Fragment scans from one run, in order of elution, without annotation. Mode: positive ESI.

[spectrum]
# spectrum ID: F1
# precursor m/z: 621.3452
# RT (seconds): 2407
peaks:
- 621.3393:100
- 415.1741:70
- 565.2668:21
- 337.1604:11
- 224.9922:10
- 239.0240:10
- 229.0069:7
- 416.1331:4
- 509.1896:4
- 160.9953:3
- 281.0512:3
- 433.1888:3
- 172.9482:3
- 351.1711:3
- 295.1200:2
- 603.5721:2
- 335.1578:2
- 285.1157:2
- 241.1147:2
- 566.3387:1

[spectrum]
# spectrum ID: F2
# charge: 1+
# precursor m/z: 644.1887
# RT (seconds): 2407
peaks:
- 357.0672:100
- 368.7244:35
- 336.2823:31

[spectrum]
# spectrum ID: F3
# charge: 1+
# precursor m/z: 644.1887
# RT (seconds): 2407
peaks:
- 595.0495:100
- 373.0753:25
- 599.1697:24
- 357.0155:23
- 299.0689:20
- 283.0347:17
- 626.5352:17
- 356.0891:17
- 371.0934:16
- 609.2390:14
- 372.0829:13
- 447.1035:13
- 625.6913:11
- 581.3352:10
- 627.4616:9
- 355.1727:8
- 445.2396:8
- 358.0872:8
- 285.0024:7
- 281.0749:7
- 225.0838:7
- 563.4368:7
- 282.0858:6
- 300.1148:6
- 579.1259:6
- 598.3402:6
- 298.1209:6
- 446.2594:6

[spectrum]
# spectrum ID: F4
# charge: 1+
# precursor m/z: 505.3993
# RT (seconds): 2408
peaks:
- 487.4435:100
- 460.4273:71
- 283.1136:53
- 488.3990:42
- 489.2326:34
- 417.0848:30
- 281.0650:30
- 497.0512:22
- 282.0847:18
- 447.3490:15
- 459.6817:15
- 445.4067:13
- 401.1677:13
- 491.8373:11
- 427.4227:11
- 441.3525:10
- 444.1573:9
- 191.0988:9
- 470.5013:8
- 415.2025:8
- 484.6966:8
- 490.0798:8
- 209.1232:7
- 392.0608:7
- 221.0737:7
- 449.3054:7
- 418.0476:7
- 343.1243:7

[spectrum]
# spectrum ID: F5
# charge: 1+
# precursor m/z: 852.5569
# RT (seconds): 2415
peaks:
- 668.5377:100
- 766.5040:63
- 835.5555:58
- 525.2659:48
- 768.5602:45
- 795.5999:40
- 387.1447:28
- 767.4619:26
- 231.0736:24
- 681.5375:20
- 755.5370:19
- 733.6965:19
- 793.6478:18
- 810.5164:17
- 287.0291:16
- 752.6223:16
- 623.8084:16
- 730.6560:16
- 524.2651:15
- 821.6449:14
- 759.6093:13
- 748.5662:12
- 311.2101:11
- 625.5991:11
- 794.5334:11
- 734.7114:11
- 707.6405:11
- 659.5504:10

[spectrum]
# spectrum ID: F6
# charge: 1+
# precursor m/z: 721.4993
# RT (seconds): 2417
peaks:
- 622.3995:100
- 184.0297:76
- 703.5597:35
- 621.3820:28
- 623.5929:18
- 661.5981:17
- 578.5857:15
- 597.4741:15
- 663.6174:13
- 704.5797:11
- 595.5894:9
- 185.1063:8
- 313.3008:7
- 437.5092:7
- 341.3047:6
- 549.5480:6
- 685.6136:6
- 531.4193:5
- 630.9258:5
- 631.6809:5
- 591.4043:5
- 281.1106:4
- 477.4059:4
- 364.2803:4
- 664.5078:4
- 604.5779:4
- 321.2833:4
- 251.1913:4

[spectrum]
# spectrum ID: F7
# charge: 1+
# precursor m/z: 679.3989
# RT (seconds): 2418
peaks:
- 621.3456:100
- 309.2783:60
- 307.2625:20
- 184.0723:19
- 310.2832:11
- 415.1788:7
- 434.1083:6
- 105.8476:6
- 109.1022:5
- 117.1530:5
- 308.2664:5
- 464.0453:5
- 667.8690:5
- 389.7549:5
- 340.2578:4
- 211.1946:4
- 460.4138:4
- 284.9872:4
- 157.8908:4

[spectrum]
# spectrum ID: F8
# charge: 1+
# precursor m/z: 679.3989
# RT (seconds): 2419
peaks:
- 621.4104:100
- 661.4509:15
- 309.3203:12
- 662.4678:8
- 633.6231:6
- 634.5426:4
- 619.4191:4
- 622.2864:4
- 623.3226:3
- 581.4693:2
- 325.3711:2
- 549.4802:2

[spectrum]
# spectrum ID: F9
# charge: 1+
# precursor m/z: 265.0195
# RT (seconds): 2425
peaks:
- 247.1719:100
- 229.2467:17
- 248.0832:11
- 246.2756:11
- 205.1849:11
- 219.1019:10
- 149.0509:9
- 177.0835:8
- 123.0536:8
- 131.0164:7
- 135.1674:7
- 237.2639:6
- 153.1873:5
- 223.1892:5
- 125.1263:5
- 137.1513:5
- 109.1295:5
- 169.1899:5
- 187.2168:3
- 139.0285:3
- 221.1914:3
- 163.1211:3
- 147.0480:3
- 151.0724:2
- 208.2418:2
- 206.2455:2
- 121.1321:2

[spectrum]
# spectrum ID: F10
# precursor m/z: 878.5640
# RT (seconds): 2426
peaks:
- 791.5446:100
- 286.9572:73
- 693.5972:67
- 860.6495:56
- 792.5924:44
- 819.7970:22
- 573.7864:19
- 780.6082:18
- 818.5568:17
- 846.5968:17
- 861.6947:17
- 815.7964:15
- 671.7878:13
- 793.8086:12
- 679.7761:11
- 594.3557:11
- 835.6074:11
- 623.4512:10
- 820.6342:10
- 797.7545:10
- 666.0190:9
- 675.6378:9
- 833.6462:8
- 844.8219:8
- 769.5967:8
- 842.5995:8
- 603.4185:8
- 683.3555:7

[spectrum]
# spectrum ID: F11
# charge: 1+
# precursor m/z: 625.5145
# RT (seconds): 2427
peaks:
- 625.5139:100
- 95.0856:72
- 109.1012:52
- 91.0543:45
- 131.0853:45
- 119.0854:43
- 93.0699:36
- 117.0698:34
- 105.0699:32
- 133.1011:24
- 145.1011:22
- 107.0854:21
- 123.1167:19
- 121.1012:19
- 339.2895:17
- 97.1011:16
- 159.1164:16
- 239.2366:15
- 147.1167:14
- 135.1167:14
- 129.0699:11
- 201.1628:11
- 143.0850:11
- 137.1326:10
- 96.0889:10
- 171.1170:10
- 157.1010:9
- 173.1319:9

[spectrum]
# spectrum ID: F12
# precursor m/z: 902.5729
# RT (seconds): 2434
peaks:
- 286.9326:100
- 639.6355:11
- 884.6921:7
- 470.4050:7
- 469.4125:7
- 815.4874:6
- 647.2556:6
- 844.6714:6
- 885.5532:5
- 766.3545:4
- 485.1326:4
- 455.3184:3
- 456.3470:3
- 842.5737:2
- 642.5555:2

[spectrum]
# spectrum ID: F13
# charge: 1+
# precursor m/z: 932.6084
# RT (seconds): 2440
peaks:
- 627.5828:100
- 672.6403:86
- 914.6146:43
- 626.6140:37
- 671.5795:19
- 625.7389:14
- 872.7035:14
- 599.5023:13
- 283.0455:13
- 825.7239:11
- 655.1163:11
- 857.0985:11
- 874.6768:10
- 827.4685:9
- 286.9700:9
- 764.6072:8
- 915.6587:8
- 801.7194:8
- 603.2150:8
- 673.4110:7
- 662.7694:7
- 847.3599:7
- 509.3390:7
- 791.5129:7
- 284.0739:7
- 846.5333:6
- 414.1517:6
- 395.2316:6

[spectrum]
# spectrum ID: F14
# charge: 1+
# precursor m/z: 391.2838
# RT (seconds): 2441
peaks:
- 148.9805:100
- 279.1127:96
- 113.0663:39
- 261.0502:23
- 166.9738:20
- 71.0952:13
- 373.3022:6

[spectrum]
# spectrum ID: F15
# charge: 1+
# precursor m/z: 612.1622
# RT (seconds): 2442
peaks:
- 355.0693:100
- 299.0616:86
- 281.0509:72
- 223.0632:54
- 225.0431:18
- 357.0677:13
- 285.0100:9
- 297.0815:9
- 221.0848:5
- 356.0712:4
- 235.8841:3
- 520.8890:3
- 601.8300:3
- 167.9996:2
- 139.9750:2
- 342.8633:2

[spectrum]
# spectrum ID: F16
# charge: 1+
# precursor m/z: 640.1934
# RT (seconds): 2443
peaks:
- 595.0491:100
- 297.0570:95
- 281.0272:91
- 298.9843:39
- 355.0926:37
- 373.1424:20
- 371.1596:14
- 593.9857:10
- 577.4055:8
- 583.0999:8
- 622.4447:8
- 298.1322:8
- 455.2952:6
- 580.5335:6
- 584.4341:6
- 356.0053:5
- 592.8056:5
- 517.5942:4
- 621.4158:4
- 383.1842:3
- 576.5079:3
- 540.9799:3
- 623.6586:3
- 281.7232:2
- 341.4030:2

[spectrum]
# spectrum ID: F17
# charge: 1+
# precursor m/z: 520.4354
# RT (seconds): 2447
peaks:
- 475.2603:100
- 502.4398:90
- 503.3426:70
- 457.3003:35
- 504.1411:23
- 430.1293:22
- 439.2429:20
- 429.1681:17
- 419.2180:16
- 462.3609:15
- 511.8730:11
- 447.3337:10
- 381.3770:10
- 460.2981:10
- 356.0534:9
- 321.1217:9
- 416.1118:9
- 281.0990:9
- 505.1152:8
- 415.3455:8
- 433.2964:8
- 390.2857:8
- 282.0161:8
- 141.0567:7
- 237.0515:7
- 399.2184:7
- 477.9453:7
- 169.0538:6

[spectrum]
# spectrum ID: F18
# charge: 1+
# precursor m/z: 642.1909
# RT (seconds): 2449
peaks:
- 593.1935:100
- 597.2981:62
- 371.0557:45
- 445.2074:43
- 355.0934:42
- 624.4757:33
- 194.9774:33
- 607.2274:29
- 297.2095:23
- 299.1254:23
- 283.1270:22
- 281.1556:19
- 223.0743:12
- 357.0783:12
- 375.1559:11
- 373.1380:10
- 298.1531:10
- 282.0316:9
- 625.3811:9
- 301.2215:8
- 300.2949:8
- 578.6282:8
- 341.4162:7
- 577.2208:7
- 542.5172:6
- 591.6356:6
- 327.3817:6
- 411.4159:5

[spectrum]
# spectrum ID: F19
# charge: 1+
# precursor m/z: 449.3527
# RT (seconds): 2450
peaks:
- 141.0312:100
- 309.1772:93
- 308.2417:88
- 142.0466:66
- 291.1723:65
- 290.1710:62
- 313.2645:42
- 289.2391:26
- 431.4021:23
- 307.1317:20
- 143.0832:16
- 100.0890:16
- 404.2973:15
- 432.8512:15
- 86.0794:13
- 167.9831:11
- 167.0492:8
- 393.1978:8
- 149.0064:6
- 413.2735:5
- 386.3044:4
- 155.0553:4
- 151.0905:3
- 309.9353:3
- 150.0456:3
- 391.3682:3
- 137.0866:2
- 168.9148:2

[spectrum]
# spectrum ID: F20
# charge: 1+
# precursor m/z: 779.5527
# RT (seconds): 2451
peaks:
- 761.5769:100
- 525.3042:58
- 625.4774:40
- 549.5819:26
- 721.6362:22
- 231.0701:22
- 716.5479:19
- 762.5236:17
- 693.5854:16
- 638.5802:15
- 719.5597:12
- 607.4570:12
- 717.8103:11
- 523.2186:11
- 707.5111:11
- 580.4772:11
- 705.4138:11
- 364.3454:10
- 385.3455:10
- 703.8502:9
- 618.3370:9
- 339.2424:9
- 587.6274:9
- 576.5922:9
- 743.7128:8
- 581.4443:8
- 391.2796:8
- 737.6407:8

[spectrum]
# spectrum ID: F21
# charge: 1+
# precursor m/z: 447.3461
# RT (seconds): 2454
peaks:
- 307.1268:100
- 141.0404:90
- 289.0233:84
- 85.1077:32
- 148.8930:7
- 83.0881:5
- 167.0334:5
- 431.1689:3

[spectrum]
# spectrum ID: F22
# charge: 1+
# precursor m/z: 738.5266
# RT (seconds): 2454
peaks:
- 375.3211:100
- 720.7804:89
- 597.6552:65
- 364.3440:62
- 341.3474:56
- 602.5389:55
- 675.7151:51
- 721.6687:46
- 657.5558:41
- 664.5363:36
- 639.6937:33
- 557.5236:30
- 641.2018:29
- 553.5685:28
- 464.5518:24
- 647.7021:21
- 695.2871:21
- 611.5750:21
- 598.2975:20
- 456.4011:20
- 621.6843:20
- 678.5637:20
- 458.3731:19
- 376.2108:18
- 600.4656:17
- 631.8585:17
- 391.3607:16
- 679.6503:16

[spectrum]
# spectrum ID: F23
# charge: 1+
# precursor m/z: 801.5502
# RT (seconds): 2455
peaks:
- 219.0632:100
- 784.5431:36
- 783.7826:12
- 728.5233:8
- 203.0592:6
- 560.1708:4
- 782.7656:3
- 727.8016:3

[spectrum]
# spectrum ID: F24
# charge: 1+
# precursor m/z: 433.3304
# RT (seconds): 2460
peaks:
- 275.0956:100
- 289.1750:80
- 141.0925:54
- 149.0004:44
- 127.0691:43
- 85.1176:24
- 307.2097:18
- 293.1753:14
- 320.9230:13
- 99.1176:12
- 322.9461:9
- 275.7861:4
- 415.4495:3

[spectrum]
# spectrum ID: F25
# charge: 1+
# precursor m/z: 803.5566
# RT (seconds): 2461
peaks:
- 184.0730:100
- 219.1738:62
- 220.1772:40
- 221.1808:10
- 185.0765:10
- 91.8927:5
- 242.9511:5
- 343.7529:4
- 111.0246:4
- 208.8044:4
- 120.9466:3
- 227.0522:3
- 98.0252:3
- 233.7361:3
- 319.9955:3

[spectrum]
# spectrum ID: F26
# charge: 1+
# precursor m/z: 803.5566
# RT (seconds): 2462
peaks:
- 219.1297:100
- 220.1437:86
- 786.6189:54
- 785.9312:29
- 221.1615:17
- 730.4871:13
- 203.0878:7
- 618.5056:7
- 729.6697:6
- 204.1586:6
- 784.8553:5
- 674.4851:5
- 617.5560:4
- 184.0822:3
- 561.4662:3
- 505.2171:3
- 562.3729:2

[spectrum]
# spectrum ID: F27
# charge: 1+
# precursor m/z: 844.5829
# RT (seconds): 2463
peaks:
- 659.6181:100
- 649.5380:25
- 826.5850:18
- 781.5969:9
- 672.5864:8
- 788.5486:8
- 184.0409:7
- 626.5767:7
- 339.3347:6
- 785.6887:5
- 363.2245:5
- 784.5408:4
- 627.6346:4
- 746.7212:4
- 757.5592:4
- 827.3606:4
- 603.5095:4
- 799.5784:3
- 625.6322:3
- 812.7100:3
- 600.5380:3
- 657.7390:3
- 734.6748:3
- 486.3726:3
- 578.3202:3
- 650.3257:2
- 666.2609:2
- 808.5289:2

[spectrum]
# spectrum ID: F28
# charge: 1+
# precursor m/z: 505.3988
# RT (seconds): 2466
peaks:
- 487.5667:100
- 282.0339:70
- 460.2653:50
- 486.7959:34
- 401.3214:33
- 258.1105:33
- 417.0417:31
- 448.0708:27
- 283.0366:26
- 447.4620:26
- 221.0648:24
- 488.7303:24
- 341.3822:20
- 469.5578:20
- 139.0634:18
- 222.9809:18
- 445.0946:16
- 273.2077:15
- 269.1798:15
- 280.9682:13
- 329.0089:13
- 229.1199:13
- 147.0343:13
- 423.4861:12
- 496.2390:11
- 392.2130:11
- 461.1198:11
- 473.5310:10

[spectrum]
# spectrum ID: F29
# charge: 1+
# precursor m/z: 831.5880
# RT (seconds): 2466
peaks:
- 219.1742:100
- 220.1774:76
- 184.0731:40
- 221.1808:16
- 283.0211:3
- 207.9982:3
- 174.0017:3
- 776.0258:3
- 504.1380:3
- 400.1124:3
- 364.3126:2
- 674.0370:2
- 278.8044:2
- 255.2273:2
- 298.7887:2
- 153.1302:2
- 350.4221:2
- 316.9709:2

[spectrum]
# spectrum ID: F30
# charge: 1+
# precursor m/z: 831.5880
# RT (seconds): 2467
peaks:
- 219.1233:100
- 220.1207:66
- 221.2070:21
- 646.5971:19
- 813.7118:10
- 184.1602:9
- 203.0647:7
- 812.6978:6
- 771.6782:6
- 204.1003:5
- 786.5769:5
- 772.6921:4
- 645.6750:4
- 785.8672:3
- 561.4637:3
- 770.6261:3
- 560.5233:3
- 743.6122:3
- 799.6541:2
- 773.6978:2
- 428.9873:2
- 549.5137:2

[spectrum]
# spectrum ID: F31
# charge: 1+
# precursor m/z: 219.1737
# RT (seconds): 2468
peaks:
- 203.1413:100
- 201.1120:72
- 163.2054:40
- 145.1180:32
- 158.9801:27
- 191.1402:27
- 178.1367:26
- 149.1336:20
- 201.9665:18
- 177.1756:15
- 135.1170:13
- 113.1483:12
- 175.1454:10
- 178.8321:8
- 190.1689:6
- 83.0686:4
- 123.1359:2

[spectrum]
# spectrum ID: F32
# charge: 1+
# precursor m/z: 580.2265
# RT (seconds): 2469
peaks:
- 371.1239:100
- 445.0799:50
- 562.4531:48
- 535.4137:41
- 517.4763:34
- 563.5343:16
- 561.5743:14
- 522.4395:10
- 482.4527:10
- 184.2099:8
- 503.4240:7
- 445.8100:7
- 550.3278:7
- 520.5023:7
- 447.0917:7
- 544.4465:7
- 439.3146:6
- 355.2908:6
- 545.5336:6
- 372.1730:6
- 476.2865:6
- 564.1603:6
- 424.3560:5
- 571.9861:5
- 507.3817:5
- 346.2489:5
- 454.9679:5
- 534.6099:5

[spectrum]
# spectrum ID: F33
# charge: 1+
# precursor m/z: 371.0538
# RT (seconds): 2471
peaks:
- 328.9673:100
- 355.0477:76
- 194.9746:25
- 259.2171:23
- 353.0900:22
- 295.0218:11
- 310.9871:8
- 241.2055:7
- 128.9960:7
- 147.0357:6
- 268.7531:5
- 329.6711:4
- 283.0102:3
- 325.2222:3
- 352.3410:3
- 160.9801:3
- 237.0587:2
- 286.9363:2
- 252.9913:2
- 326.1662:2

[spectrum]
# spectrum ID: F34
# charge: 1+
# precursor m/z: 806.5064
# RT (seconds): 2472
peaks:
- 806.5067:100
- 370.1737:26
- 588.3401:17
- 184.0732:14
- 152.0065:7
- 241.1560:5
- 219.1741:5

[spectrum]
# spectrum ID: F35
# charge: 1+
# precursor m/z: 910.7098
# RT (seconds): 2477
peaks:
- 650.6057:100
- 649.6267:46
- 892.5519:27
- 765.5667:26
- 648.6810:25
- 850.6626:22
- 893.4655:20
- 725.6212:19
- 791.6440:18
- 282.9841:14
- 432.0735:12
- 824.5492:10
- 825.6616:10
- 828.7010:10
- 651.6268:10
- 431.1020:9
- 823.6830:9
- 628.5903:8
- 604.3658:8
- 678.7499:8
- 462.3641:8
- 623.6440:7
- 654.2258:7
- 603.4227:7
- 561.4255:7
- 769.3738:6
- 720.2834:6
- 344.9227:6

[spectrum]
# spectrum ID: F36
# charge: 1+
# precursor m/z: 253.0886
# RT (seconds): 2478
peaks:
- 194.9959:100
- 235.2068:93
- 210.9979:69
- 59.0614:55
- 193.0377:20
- 217.2662:15
- 207.2436:13
- 197.1728:8
- 169.0814:7
- 141.1421:5
- 225.1591:5
- 177.1532:5
- 123.1584:4
- 111.0837:4
- 171.1517:3
- 139.1381:3
- 137.0976:3
- 125.1303:3
- 189.1692:3
- 174.8793:3
- 97.1188:3
- 181.2230:2
- 165.1205:2
- 236.2607:2
- 115.0770:2

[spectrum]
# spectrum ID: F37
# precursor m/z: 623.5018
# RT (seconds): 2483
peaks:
- 313.2577:100
- 623.5081:68
- 367.2562:28
- 567.3689:27
- 239.1526:19
- 605.5827:18
- 183.1127:15
- 578.4718:12
- 171.1417:12
- 201.1631:11
- 293.2598:11
- 143.0065:11
- 185.0157:10
- 173.1168:10
- 145.1062:10
- 157.1057:10
- 159.0539:9
- 169.1475:9
- 213.2024:9
- 197.0722:9
- 253.1485:9
- 563.3328:9
- 223.1966:8
- 141.0173:8
- 311.2514:7
- 211.1603:7
- 195.0204:7
- 225.0803:7

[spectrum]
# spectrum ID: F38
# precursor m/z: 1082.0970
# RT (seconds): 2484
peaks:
- 1064.9993:100
- 601.1047:37
- 573.1669:13
- 997.4310:5
- 1065.9845:5
- 815.4746:4
- 927.8862:3
- 585.2534:3
- 1025.4111:3
- 792.8724:3
- 1063.3280:2
- 673.8196:2
- 1022.0402:2
- 1024.4341:2
- 1008.3188:2
- 523.7208:2

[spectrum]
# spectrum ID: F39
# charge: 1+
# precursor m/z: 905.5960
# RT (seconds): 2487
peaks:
- 286.9898:100
- 283.0185:76
- 600.5035:30
- 313.2728:19
- 765.4590:17
- 314.2774:15
- 645.4783:14
- 623.5065:11
- 198.9736:10
- 599.5007:9
- 818.4722:6
- 305.0000:6
- 288.9970:6
- 95.0855:6
- 184.0735:4
- 659.6539:4
- 731.3890:4
- 455.5328:4
- 91.0545:4
- 815.3516:4
- 611.0904:4
- 273.0249:4
- 716.4998:4
- 354.0772:4
- 622.2021:3
- 99.8770:3
- 536.2407:3

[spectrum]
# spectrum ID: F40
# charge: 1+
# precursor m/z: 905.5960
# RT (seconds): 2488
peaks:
- 600.5123:100
- 645.5249:24
- 599.6534:22
- 765.4730:12
- 286.9209:9
- 887.4697:6
- 282.9067:5
- 646.6223:4
- 766.5269:4
- 601.3649:4
- 819.7157:3
- 860.3949:3
- 429.1531:3
- 623.5151:2
- 819.0381:2
- 355.0702:2
- 663.5582:2

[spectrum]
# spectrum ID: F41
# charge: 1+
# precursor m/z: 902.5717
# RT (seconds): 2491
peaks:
- 286.9521:100
- 817.4771:51
- 815.5114:50
- 470.4378:42
- 884.6278:42
- 469.4091:41
- 455.1880:38
- 456.4347:37
- 842.5635:21
- 800.6335:18
- 603.6780:17
- 766.6757:13
- 816.3035:13
- 647.4456:13
- 885.5604:11
- 717.5725:10
- 599.5945:10
- 813.4177:9
- 618.2693:8
- 872.3010:8
- 639.6642:7
- 601.3232:7
- 309.1117:6
- 619.5288:6
- 695.6205:6
- 572.4224:5
- 661.6949:5
- 620.3386:5

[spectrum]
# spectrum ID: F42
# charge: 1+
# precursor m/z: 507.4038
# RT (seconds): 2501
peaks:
- 462.3908:100
- 489.4512:89
- 447.3456:34
- 490.3127:29
- 461.4348:28
- 448.4235:25
- 155.1285:22
- 471.5262:19
- 491.1235:17
- 449.3962:15
- 419.1509:9
- 224.9872:9
- 195.0105:9
- 253.1170:9
- 444.3521:7
- 156.1232:7
- 307.1729:7
- 430.2578:6
- 450.3641:6
- 308.2801:5
- 285.1021:5
- 472.3759:5
- 349.3021:5
- 377.2720:5
- 477.3193:5
- 488.7584:5
- 363.2761:5
- 367.2479:5

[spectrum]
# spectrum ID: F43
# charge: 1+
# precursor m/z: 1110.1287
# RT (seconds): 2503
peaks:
- 1091.8685:100
- 969.5918:66
- 549.4796:62
- 938.7898:60
- 989.6064:51
- 966.8926:51
- 734.5405:49
- 826.3439:49
- 1012.6262:41
- 750.2186:41
- 816.8456:40
- 914.8363:39
- 695.2679:39
- 776.6505:38
- 517.8970:38
- 874.7018:37
- 974.5377:36
- 545.5190:35
- 970.7301:34
- 1048.8191:34
- 978.5759:33
- 992.5360:32
- 668.4341:31
- 948.7067:31
- 929.8489:31
- 408.1488:31
- 782.5259:29
- 1066.9500:28

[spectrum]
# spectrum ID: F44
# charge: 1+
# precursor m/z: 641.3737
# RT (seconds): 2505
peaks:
- 194.9171:100
- 623.3599:11
- 596.2261:7
- 595.4137:4
- 578.5266:4
- 456.5533:4
- 447.2860:3
- 281.2711:2
- 624.3748:2
- 577.5825:2
- 443.1682:2
- 609.3421:2

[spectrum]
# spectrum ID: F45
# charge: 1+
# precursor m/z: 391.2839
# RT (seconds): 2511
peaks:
- 148.9341:100
- 279.0895:98
- 113.0981:35
- 261.1763:19
- 166.9960:18
- 71.0617:12
- 373.2829:6
- 279.9358:2

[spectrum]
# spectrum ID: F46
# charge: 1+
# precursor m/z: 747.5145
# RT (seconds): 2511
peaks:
- 184.0731:100
- 185.0767:12
- 125.0001:3
- 463.2191:3
- 465.2361:2

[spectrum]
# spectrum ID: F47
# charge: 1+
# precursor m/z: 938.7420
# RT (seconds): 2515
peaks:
- 920.8263:100
- 792.5531:90
- 793.6163:53
- 864.9680:41
- 878.4275:40
- 921.6613:32
- 851.6545:29
- 880.6260:28
- 806.7777:23
- 800.3693:23
- 882.7648:21
- 702.5370:19
- 327.0995:19
- 599.2372:18
- 447.5375:17
- 371.1777:17
- 876.5535:17
- 854.4454:16
- 639.5492:15
- 850.9495:15
- 384.2690:15
- 773.6196:15
- 810.5603:15
- 640.6833:14
- 313.3350:14
- 642.3712:14
- 678.6027:14
- 704.6331:13

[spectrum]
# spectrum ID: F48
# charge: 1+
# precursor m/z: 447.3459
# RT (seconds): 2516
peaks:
- 289.1391:100
- 141.0651:93
- 307.1463:50
- 99.0834:22
- 148.9809:5

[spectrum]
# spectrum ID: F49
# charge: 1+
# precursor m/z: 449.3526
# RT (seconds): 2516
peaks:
- 290.1696:100
- 141.0825:88
- 291.1382:87
- 142.0750:77
- 309.1551:43
- 289.0901:42
- 85.1083:35
- 308.1710:33
- 99.0828:23
- 143.0828:21
- 100.0711:19
- 86.1005:14
- 307.1938:9
- 431.4437:7
- 149.0318:3
- 433.1748:3
- 150.0525:3
- 151.0598:2
- 167.0437:2

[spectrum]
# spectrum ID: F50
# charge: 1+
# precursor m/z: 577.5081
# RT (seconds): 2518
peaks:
- 320.2487:100
- 264.1202:82
- 319.2508:66
- 263.1417:65
- 321.2482:65
- 239.1654:61
- 265.1518:59
- 240.1541:48
- 503.4958:47
- 246.2209:31
- 559.4318:28
- 521.5598:25
- 163.1139:24
- 175.0397:21
- 241.2198:20
- 177.1808:18
- 134.9871:18
- 149.0669:18
- 164.0436:16
- 178.1087:14
- 266.2550:13
- 151.0581:13
- 221.1457:13
- 314.2986:12
- 302.1730:12
- 336.2367:11
- 133.0717:11
- 189.1527:11

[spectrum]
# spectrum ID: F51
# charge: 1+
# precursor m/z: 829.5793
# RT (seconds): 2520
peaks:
- 219.1508:100
- 811.5554:72
- 644.6452:42
- 829.5907:34
- 363.1065:22
- 184.0390:21
- 770.5654:21
- 688.6957:18
- 643.6545:16
- 769.4919:16
- 742.6573:16
- 599.5100:14
- 771.7047:13
- 630.6030:11
- 787.5648:10
- 728.6305:9
- 525.3246:9
- 741.5984:9
- 363.9070:8
- 793.7419:8
- 755.5157:6
- 657.6306:6
- 469.4862:6
- 732.5828:6
- 601.6835:6
- 784.7122:6
- 735.5540:6
- 231.0938:5

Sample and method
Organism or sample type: Mus musculus
Mass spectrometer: LTQ Orbitrap Velos Pro
Treatment: mock inoculation (PBS)
Method: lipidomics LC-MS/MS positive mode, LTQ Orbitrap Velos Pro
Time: 7 days
Material: lung
Title: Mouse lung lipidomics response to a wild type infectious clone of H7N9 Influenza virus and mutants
